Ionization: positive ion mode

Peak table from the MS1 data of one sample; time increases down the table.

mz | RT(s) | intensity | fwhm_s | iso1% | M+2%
506.912 | 239 | 2.8e4 | 3 | - | -
512.514 | 239 | 2.4e4 | 2 | - | -
508.110 | 239 | 2.3e4 | 2 | - | -
508.313 | 239 | 1.3e4 | 2 | - | -
615.374 | 239 | 1.2e4 | 2 | - | -
636.385 | 239 | 1.2e4 | 2 | - | -
517.694 | 239 | 1.1e4 | 2 | - | -
631.858 | 239 | 9.5e3 | 2 | - | -
834.486 | 239 | 9.4e3 | 2 | 97 | -
634.363 | 239 | 6.5e3 | 2 | - | -
633.114 | 239 | 6.1e3 | 1 | - | -
635.608 | 239 | 5.2e3 | 2 | - | -
515.922 | 239 | 5.8e4 | 2 | - | -
639.659 | 239 | 5.6e4 | 2 | - | -
845.859 | 239 | 4.7e4 | 2 | 127 | -
515.721 | 239 | 4.7e4 | 2 | - | -
514.932 | 239 | 3.9e4 | 2 | - | -
640.893 | 239 | 3.7e4 | 2 | 105 | -
634.897 | 239 | 3.4e4 | 2 | - | -
847.511 | 239 | 3.3e4 | 2 | 124 | -
514.731 | 239 | 2.9e4 | 2 | - | -
634.646 | 239 | 2.5e4 | 2 | 88 | -
515.134 | 239 | 2.4e4 | 2 | - | -
427.260 | 239 | 2.4e4 | 2 | - | -
517.116 | 239 | 2.4e4 | 2 | - | -
512.315 | 239 | 2.2e4 | 2 | - | -
511.529 | 239 | 2.1e4 | 2 | - | -
636.135 | 239 | 1.9e4 | 2 | - | -
512.717 | 239 | 1.6e4 | 2 | - | -
516.323 | 239 | 1.5e4 | 2 | - | -
511.325 | 239 | 1.5e4 | 2 | - | -
626.381 | 239 | 1.5e4 | 4 | - | -
511.726 | 239 | 1.3e4 | 2 | - | -
642.617 | 239 | 1.3e4 | 2 | 83 | -
849.163 | 239 | 1.1e4 | 2 | 138 | -
626.635 | 239 | 9.7e3 | 2 | - | -
515.516 | 239 | 9.1e3 | 2 | - | -
509.107 | 239 | 9.1e3 | 2 | - | -
645.370 | 239 | 9.0e3 | 2 | - | -
516.494 | 239 | 8.5e3 | 2 | - | -
